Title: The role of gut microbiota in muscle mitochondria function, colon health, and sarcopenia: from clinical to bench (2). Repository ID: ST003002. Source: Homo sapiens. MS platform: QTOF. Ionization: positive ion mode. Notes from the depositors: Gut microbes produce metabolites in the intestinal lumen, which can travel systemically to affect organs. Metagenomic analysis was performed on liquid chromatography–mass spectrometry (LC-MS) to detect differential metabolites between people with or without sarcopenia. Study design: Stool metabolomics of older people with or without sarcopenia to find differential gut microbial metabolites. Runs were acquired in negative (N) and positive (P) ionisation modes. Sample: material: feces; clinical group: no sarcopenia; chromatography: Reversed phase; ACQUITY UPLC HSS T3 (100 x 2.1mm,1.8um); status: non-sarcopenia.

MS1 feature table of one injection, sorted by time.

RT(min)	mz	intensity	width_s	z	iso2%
3.26	200.107	3.4e2	2	-	-
3.27	240.196	5.1e2	2	-	-
3.27	279.120	4.3e2	2	-	-
3.27	316.223	3.9e2	13	-	-
3.27	359.228	3.5e2	2	-	-
3.27	165.091	7.5e2	17	-	-
3.27	245.096	5.6e2	2	-	-
3.27	297.191	4.0e2	2	-	-
3.27	301.223	3.9e2	2	-	-
3.28	343.165	1.2e3	2	-	-
3.28	287.145	4.5e2	2	-	-
3.29	282.191	1.1e3	2	-	-
3.29	177.948	3.1e2	10	-	-
3.30	94.041	4.0e2	35	-	-
3.30	164.144	3.9e2	4	-	-
3.35	224.092	9.0e2	4	-	-
3.35	156.102	8.1e2	4	-	-
3.36	279.170	1.2e3	4	-	-
3.36	164.070	6.3e2	2	-	-
3.36	359.228	3.2e2	2	-	-
3.36	210.111	5.8e2	3	-	-
3.36	138.092	5.0e2	2	-	-
3.36	246.073	4.2e2	2	-	-
3.36	333.154	3.8e2	5	-	-
3.36	323.196	3.3e2	2	-	-
3.36	209.079	2.5e2	2	-	-
3.37	323.110	4.7e2	2	-	-
3.37	347.124	3.8e2	2	-	-
3.37	253.144	3.1e2	4	-	-
3.38	497.234	7.2e2	2	-	-
3.38	104.993	3.7e2	31	-	-
3.38	194.153	3.4e2	2	-	-
3.39	151.075	3.0e2	3	-	-
3.40	295.164	6.6e2	4	-	-
3.41	321.094	5.5e2	2	-	-
3.42	98.962	2.8e2	3	-	-
3.43	306.181	3.9e2	2	-	-
3.44	333.135	4.8e2	2	-	-
3.44	239.126	4.8e2	4	-	-
3.44	305.185	3.2e2	3	-	-
